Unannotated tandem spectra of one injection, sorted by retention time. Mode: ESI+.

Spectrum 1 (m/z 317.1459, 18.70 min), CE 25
m=102.1286;h=100
m=88.1130;h=18

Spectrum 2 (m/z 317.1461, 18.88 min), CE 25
m=102.1286;h=100
m=88.1129;h=14
m=160.6211;h=2
m=266.6817;h=2
m=98.2633;h=2
m=315.4055;h=2

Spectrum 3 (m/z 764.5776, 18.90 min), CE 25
m=102.1286;h=100
m=483.5392;h=2

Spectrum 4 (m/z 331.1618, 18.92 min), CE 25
m=102.1286;h=100
m=98.9851;h=17
m=176.9898;h=4
m=229.2086;h=3
m=313.2768;h=3
m=85.1019;h=2
m=239.2381;h=2

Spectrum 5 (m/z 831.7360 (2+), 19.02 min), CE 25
m=831.7352;h=100
m=574.4938;h=6
m=575.4955;h=6
m=553.5115;h=4
m=552.5085;h=4
m=92.4122;h=3
m=551.5062;h=2
m=573.4915;h=1
m=207.9257;h=1
m=301.5437;h=1
m=1551.1691;h=1
m=1624.1005;h=1
m=207.9443;h=1
m=209.6224;h=1
m=1439.9347;h=1
m=168.0313;h=1
m=372.8385;h=1
m=319.5639;h=1

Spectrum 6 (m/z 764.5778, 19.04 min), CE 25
m=102.1286;h=100
m=182.0187;h=2

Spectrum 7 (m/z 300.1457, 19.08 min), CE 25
m=300.1452;h=100
m=89.0604;h=2
m=75.0343;h=1
m=283.1757;h=1
m=106.0658;h=1
m=75.0383;h=1
m=265.2161;h=1
m=177.1131;h=1
m=159.0102;h=1

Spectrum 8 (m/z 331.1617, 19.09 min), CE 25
m=102.1285;h=100
m=98.9850;h=16
m=313.2739;h=3
m=169.0882;h=3
m=81.0707;h=3
m=176.9893;h=3
m=77.0133;h=2

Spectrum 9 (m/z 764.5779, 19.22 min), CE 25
m=102.1286;h=100

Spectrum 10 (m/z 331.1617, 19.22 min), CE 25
m=102.1286;h=100
m=98.9850;h=16
m=176.9904;h=3
m=313.2752;h=3
m=110.9261;h=2
m=125.0969;h=2
m=85.1022;h=2
m=81.0705;h=2
m=121.1180;h=2

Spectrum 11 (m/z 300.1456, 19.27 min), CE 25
m=300.1454;h=100
m=133.0863;h=2
m=89.0604;h=1
m=75.0344;h=1
m=246.2323;h=1
m=110.1045;h=1
m=94.8732;h=1
m=106.0655;h=1
m=265.1824;h=1

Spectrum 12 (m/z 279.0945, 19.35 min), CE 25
m=149.0240;h=100
m=279.0944;h=79
m=95.0865;h=4
m=81.0709;h=4
m=109.1020;h=3
m=209.0814;h=3
m=261.2225;h=3
m=191.0705;h=3
m=123.1179;h=2
m=167.0345;h=2
m=121.1017;h=2
m=219.0586;h=2
m=243.2115;h=2

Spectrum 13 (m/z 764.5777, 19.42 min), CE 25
m=102.1286;h=100
m=301.5413;h=6

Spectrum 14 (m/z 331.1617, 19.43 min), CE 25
m=102.1285;h=100
m=98.9851;h=16
m=176.9900;h=4
m=313.2738;h=3
m=95.0865;h=3
m=109.1020;h=3
m=87.9372;h=2
m=110.9221;h=2

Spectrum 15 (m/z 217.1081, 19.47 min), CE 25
m=217.1073;h=100
m=155.0709;h=64
m=173.0816;h=63
m=111.0449;h=30
m=143.0709;h=22
m=80.9489;h=15
m=129.0554;h=12
m=199.0972;h=7
m=101.0604;h=6
m=133.1019;h=5
m=89.0604;h=5
m=161.0816;h=5
m=90.9774;h=4
m=175.0977;h=4
m=121.1016;h=3
m=161.1336;h=3
m=147.1171;h=3
m=153.0911;h=3

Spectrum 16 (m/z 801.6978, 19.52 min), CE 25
m=801.6968;h=100
m=545.4564;h=12
m=523.4737;h=9
m=573.4885;h=5
m=551.5039;h=5
m=89.0752;h=3
m=434.1938;h=2
m=109.1030;h=2
m=170.9872;h=1
m=394.0591;h=1
m=201.9007;h=1
m=138.0943;h=1
m=114.1561;h=1
m=101.0543;h=1
m=130.9857;h=1

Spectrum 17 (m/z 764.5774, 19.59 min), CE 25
m=102.1285;h=100

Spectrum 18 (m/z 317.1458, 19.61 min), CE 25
m=102.1285;h=100
m=88.1130;h=18
m=110.9266;h=2
m=102.8917;h=2

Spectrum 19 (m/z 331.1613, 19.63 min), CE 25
m=102.1285;h=100
m=98.9849;h=14
m=313.2755;h=3

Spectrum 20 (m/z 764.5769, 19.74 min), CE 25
m=102.1285;h=100

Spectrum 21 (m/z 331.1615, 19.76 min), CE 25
m=102.1286;h=100
m=98.9850;h=22
m=313.2757;h=4
m=176.9907;h=3
m=230.7415;h=3
m=289.1276;h=2
m=110.9290;h=2

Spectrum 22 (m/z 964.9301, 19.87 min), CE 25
m=102.1286;h=100
m=85.1022;h=5
m=103.1321;h=4

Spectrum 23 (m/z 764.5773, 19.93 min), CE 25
m=102.1286;h=100

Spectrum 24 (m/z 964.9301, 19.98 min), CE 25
m=102.1285;h=100
m=85.1021;h=5
m=103.1316;h=3
m=88.1129;h=2

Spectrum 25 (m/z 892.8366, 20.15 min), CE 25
m=591.5377;h=100
m=593.5532;h=93
m=605.5530;h=80
m=619.5685;h=35
m=579.5355;h=18
m=95.0865;h=15
m=81.0710;h=13
m=83.0866;h=13
m=577.5194;h=12
m=109.1022;h=10
m=97.1021;h=9
m=607.5709;h=7
m=85.1023;h=7
m=123.1181;h=6
m=265.2536;h=6
m=111.1177;h=5
m=121.1019;h=4
m=267.2710;h=4

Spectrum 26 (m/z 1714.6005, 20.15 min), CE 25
m=579.5371;h=100
m=551.5057;h=31
m=607.5692;h=24
m=580.5408;h=16
m=577.5219;h=14
m=605.5499;h=10
m=578.5266;h=9
m=606.5557;h=6
m=552.5092;h=5
m=109.1018;h=4
m=239.2380;h=4
m=95.0863;h=3
m=97.1018;h=3
m=81.0708;h=3
m=85.1021;h=3
m=267.2689;h=2
m=123.1171;h=2
m=83.0862;h=2

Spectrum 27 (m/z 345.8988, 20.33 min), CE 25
m=90.9776;h=100
m=277.9113;h=13
m=158.9652;h=5
m=81.0708;h=2
m=286.1884;h=2
m=81.0769;h=2

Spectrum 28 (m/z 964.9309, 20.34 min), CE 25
m=102.1286;h=100
m=691.6611;h=8
m=85.1020;h=4
m=663.6291;h=4
m=89.0609;h=3
m=551.5009;h=3

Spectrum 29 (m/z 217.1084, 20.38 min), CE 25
m=80.9488;h=100
m=217.1064;h=78
m=173.0818;h=35
m=155.0710;h=34
m=90.9776;h=33
m=111.0448;h=19
m=143.0711;h=10
m=129.0551;h=7
m=199.0968;h=5
m=89.0603;h=4
m=125.0602;h=3
m=161.0809;h=3
m=101.0604;h=3
m=83.0499;h=3
m=133.1015;h=2
m=121.1012;h=2
m=175.0970;h=2

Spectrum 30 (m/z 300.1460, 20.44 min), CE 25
m=300.1456;h=100
m=89.0605;h=2
m=95.0864;h=2
m=283.1759;h=1
m=133.0868;h=1
m=75.0342;h=1
m=80.9485;h=1
m=265.2191;h=1
m=265.1823;h=1
m=148.8331;h=1

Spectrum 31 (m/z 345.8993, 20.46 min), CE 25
m=90.9776;h=100
m=277.9110;h=12
m=158.9648;h=6

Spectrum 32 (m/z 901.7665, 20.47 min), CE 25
m=901.7640;h=100
m=288.9241;h=13
m=89.0606;h=11
m=226.9514;h=10

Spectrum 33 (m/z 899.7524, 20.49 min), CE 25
m=899.7599;h=100
m=226.9518;h=33
m=230.0332;h=24
m=90.9778;h=17
m=735.2380;h=13
m=173.0791;h=13

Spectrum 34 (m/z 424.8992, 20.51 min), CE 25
m=220.9354;h=100
m=288.9230;h=66
m=90.9775;h=53
m=133.0865;h=9
m=239.1494;h=8
m=89.0606;h=5
m=88.1134;h=4
m=144.8936;h=3
m=158.9651;h=3
m=220.0701;h=3
m=336.7849;h=3
m=272.2462;h=3
m=350.7178;h=3
m=88.0722;h=3

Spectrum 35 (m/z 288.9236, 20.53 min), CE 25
m=90.9776;h=100
m=220.9354;h=56

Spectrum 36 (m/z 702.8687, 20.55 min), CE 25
m=226.9523;h=100
m=362.9265;h=21
m=158.9647;h=17
m=90.9774;h=8
m=430.9150;h=7
m=294.9395;h=6
m=89.0607;h=6
m=133.0869;h=4
m=362.8697;h=3
m=226.9784;h=2
m=470.8276;h=2

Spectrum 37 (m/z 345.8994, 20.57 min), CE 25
m=90.9776;h=100
m=277.9120;h=12
m=158.9653;h=5
m=302.0222;h=3
m=327.2551;h=2

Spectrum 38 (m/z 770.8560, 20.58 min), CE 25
m=226.9524;h=100
m=362.9275;h=27
m=158.9648;h=15
m=430.9151;h=12
m=90.9777;h=8
m=294.9406;h=7
m=133.0863;h=3
m=362.8682;h=3
m=430.8527;h=3
m=89.0604;h=3
m=216.9233;h=3
m=226.9791;h=3
m=227.8150;h=2
m=227.8392;h=2
m=158.9783;h=2

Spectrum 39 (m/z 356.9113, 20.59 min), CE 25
m=220.9354;h=100
m=90.9777;h=52
m=288.9233;h=39
m=311.2974;h=7
m=95.0866;h=5
m=81.0710;h=4
m=90.0922;h=4
m=88.1130;h=4
m=220.9147;h=2

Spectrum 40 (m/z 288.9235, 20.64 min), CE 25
m=90.9776;h=100
m=220.9354;h=56

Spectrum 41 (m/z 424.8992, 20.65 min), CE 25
m=220.9355;h=100
m=288.9229;h=69
m=90.9776;h=53
m=89.0605;h=4
m=133.0871;h=3
m=158.9642;h=3
m=239.1500;h=3
m=220.9609;h=2
m=88.1128;h=2

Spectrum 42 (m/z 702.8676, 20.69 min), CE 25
m=226.9524;h=100
m=362.9278;h=19
m=158.9650;h=15
m=90.9776;h=7
m=294.9403;h=6
m=430.9154;h=5
m=362.8673;h=4
m=89.0607;h=3
m=430.8535;h=2
m=133.0869;h=2

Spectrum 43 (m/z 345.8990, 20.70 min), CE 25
m=90.9775;h=100
m=277.9117;h=11
m=158.9650;h=7
m=327.2556;h=3
m=262.7302;h=2
m=168.0301;h=2

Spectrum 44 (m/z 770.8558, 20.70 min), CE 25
m=226.9523;h=100
m=362.9281;h=29
m=158.9646;h=15
m=430.9160;h=14
m=90.9777;h=7
m=294.9407;h=6
m=362.8670;h=6
m=430.8525;h=6
m=216.9244;h=3
m=226.9257;h=3
m=89.0611;h=2
m=470.8298;h=2

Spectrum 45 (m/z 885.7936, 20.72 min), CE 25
m=885.7897;h=100
m=226.9527;h=14
m=601.5217;h=11
m=579.5348;h=7
m=629.5475;h=6
m=158.9650;h=6
m=90.9777;h=5
m=376.8121;h=3

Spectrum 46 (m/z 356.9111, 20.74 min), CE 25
m=220.9355;h=100
m=90.9776;h=64
m=288.9231;h=41
m=311.2939;h=4
m=95.0864;h=4
m=230.7386;h=4
m=109.1020;h=4
m=220.9604;h=3
m=144.8895;h=3
m=103.1315;h=3
m=186.8030;h=3
m=98.9835;h=3

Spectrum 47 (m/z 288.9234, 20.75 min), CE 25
m=90.9776;h=100
m=220.9355;h=54

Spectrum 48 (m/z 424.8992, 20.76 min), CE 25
m=220.9355;h=100
m=288.9230;h=66
m=90.9776;h=47
m=220.9604;h=3
m=230.0862;h=3
m=164.9202;h=2
m=158.9650;h=2
m=239.1508;h=2
m=89.0608;h=2

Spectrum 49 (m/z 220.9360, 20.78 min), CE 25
m=90.9776;h=100
m=203.1803;h=2

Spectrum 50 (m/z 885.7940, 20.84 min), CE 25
m=885.7910;h=100
m=579.5316;h=11
m=601.5223;h=7
m=629.5582;h=5
m=226.9531;h=4
m=607.5652;h=3
m=347.4215;h=3
m=579.4441;h=3
m=158.9655;h=2

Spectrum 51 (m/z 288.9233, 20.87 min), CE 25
m=90.9776;h=100
m=220.9354;h=54

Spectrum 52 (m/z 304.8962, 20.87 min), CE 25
m=90.9776;h=100
m=236.9080;h=12
m=106.9512;h=4
m=164.9212;h=2

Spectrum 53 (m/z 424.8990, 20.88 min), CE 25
m=220.9355;h=100
m=288.9228;h=72
m=90.9776;h=45
m=164.9208;h=5
m=228.7795;h=4
m=239.1508;h=4
m=133.0870;h=3
m=88.1129;h=3
m=220.9102;h=3
m=197.2095;h=3
m=374.8611;h=2
m=158.9646;h=2
m=137.1150;h=2
m=89.0611;h=2

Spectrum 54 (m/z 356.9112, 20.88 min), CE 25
m=220.9354;h=100
m=90.9776;h=55
m=288.9230;h=35
m=311.2959;h=4
m=144.8795;h=3
m=95.0866;h=3
m=100.9091;h=3
m=270.8232;h=3
m=230.7479;h=2
m=134.1411;h=2

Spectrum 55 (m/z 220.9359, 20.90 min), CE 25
m=90.9776;h=100
m=175.1118;h=2

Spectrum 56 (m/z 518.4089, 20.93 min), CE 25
m=483.3710;h=100
m=313.2741;h=70
m=245.1395;h=56
m=227.1285;h=43
m=189.1128;h=25
m=90.9777;h=24
m=125.0967;h=16
m=341.2686;h=15
m=262.9237;h=13
m=190.9903;h=12
m=284.2172;h=11
m=292.8113;h=11

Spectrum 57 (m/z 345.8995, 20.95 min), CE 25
m=90.9776;h=100
m=277.9123;h=11
m=158.9651;h=6
m=327.2538;h=5
m=279.1187;h=4
m=302.0196;h=4

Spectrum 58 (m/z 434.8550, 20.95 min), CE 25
m=220.9352;h=100
m=90.9777;h=68
m=288.9223;h=41
m=228.0455;h=16
m=298.8742;h=9
m=221.7860;h=7

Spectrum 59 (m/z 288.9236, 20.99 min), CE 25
m=90.9776;h=100
m=220.9355;h=54

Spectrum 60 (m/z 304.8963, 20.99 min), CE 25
m=90.9776;h=100
m=236.9087;h=8
m=106.9515;h=6
m=164.9219;h=2

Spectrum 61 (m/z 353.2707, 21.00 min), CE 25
m=353.2679;h=100
m=90.9777;h=82
m=95.0864;h=46
m=217.0814;h=43
m=279.2332;h=42
m=164.9217;h=41
m=121.1019;h=41
m=80.9487;h=38
m=304.8474;h=31
m=306.9066;h=28
m=235.0385;h=26
m=81.0709;h=26
m=261.2203;h=26
m=275.2009;h=25
m=109.1018;h=25
m=243.2094;h=24

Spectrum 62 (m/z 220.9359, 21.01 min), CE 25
m=90.9775;h=100

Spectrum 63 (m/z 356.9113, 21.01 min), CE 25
m=220.9353;h=100
m=90.9777;h=70
m=288.9224;h=43
m=311.2966;h=9
m=230.7375;h=5
m=295.7592;h=4
m=154.1823;h=4
m=220.9106;h=4

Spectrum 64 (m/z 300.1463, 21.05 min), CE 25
m=300.1455;h=100
m=234.9616;h=5
m=216.9518;h=4
m=133.0861;h=3
m=265.2139;h=2
m=89.0606;h=2
m=265.1822;h=2
m=247.1694;h=2
m=230.8917;h=2
m=109.8974;h=2

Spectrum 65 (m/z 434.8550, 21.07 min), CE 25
m=220.9356;h=100
m=90.9776;h=58
m=288.9230;h=48
m=227.2415;h=20
m=110.9207;h=7
m=175.1255;h=7
m=190.8784;h=6
m=116.1566;h=6

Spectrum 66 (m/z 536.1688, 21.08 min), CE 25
m=299.0622;h=100
m=415.0378;h=26
m=167.0563;h=19
m=344.9780;h=14
m=359.0280;h=12
m=281.0517;h=12
m=503.1089;h=10
m=90.9774;h=9
m=239.0951;h=7
m=319.7126;h=7
m=110.9276;h=7
m=149.0455;h=7
m=441.1537;h=6
m=159.0132;h=6
m=242.2607;h=6

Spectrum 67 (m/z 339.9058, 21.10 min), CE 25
m=279.2323;h=100
m=280.2329;h=38
m=286.2369;h=36
m=81.0703;h=36
m=135.1178;h=33
m=127.1108;h=31

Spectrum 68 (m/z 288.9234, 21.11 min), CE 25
m=90.9776;h=100
m=220.9356;h=50

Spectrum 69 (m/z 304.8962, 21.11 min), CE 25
m=90.9776;h=100
m=236.9079;h=10
m=106.9512;h=6
m=218.2118;h=3
m=269.1505;h=2

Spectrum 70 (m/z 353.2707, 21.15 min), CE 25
m=353.2685;h=100
m=90.9775;h=61
m=81.0708;h=56
m=95.0865;h=48
m=121.1016;h=48
m=279.2322;h=48
m=164.9212;h=42
m=109.1021;h=40
m=306.9092;h=36
m=107.0863;h=34
m=135.1182;h=32
m=233.2287;h=29
m=123.1179;h=29
m=93.0706;h=27
m=113.1420;h=25
m=104.0005;h=24

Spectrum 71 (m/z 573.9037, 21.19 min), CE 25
m=227.3627;h=100
m=301.5369;h=73
m=433.2767;h=53
m=454.0636;h=47
m=148.3325;h=44
m=80.5478;h=39

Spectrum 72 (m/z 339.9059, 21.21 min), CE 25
m=227.2361;h=100
m=279.2317;h=87
m=95.0865;h=82
m=135.1173;h=66
m=227.2601;h=61
m=109.1020;h=51
m=170.9578;h=51
m=90.9776;h=50
m=81.0707;h=48

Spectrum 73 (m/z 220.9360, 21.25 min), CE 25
m=90.9776;h=100
m=203.1076;h=2
m=161.0959;h=2

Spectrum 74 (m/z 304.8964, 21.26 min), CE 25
m=90.9776;h=100
m=236.9087;h=10
m=106.9514;h=8
m=228.7759;h=6

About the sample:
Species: Mus musculus
Mass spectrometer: Thermo Q Exactive Plus Orbitrap
This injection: method: positive mode, reversed phase C18; treatment: normal diet; genotype: wild type; time: 16 weeks; material: liver; chromatography: Reversed phase; ACQUITY UPLC CSH C18 (100 x 2.1mm,1.7um)
Title: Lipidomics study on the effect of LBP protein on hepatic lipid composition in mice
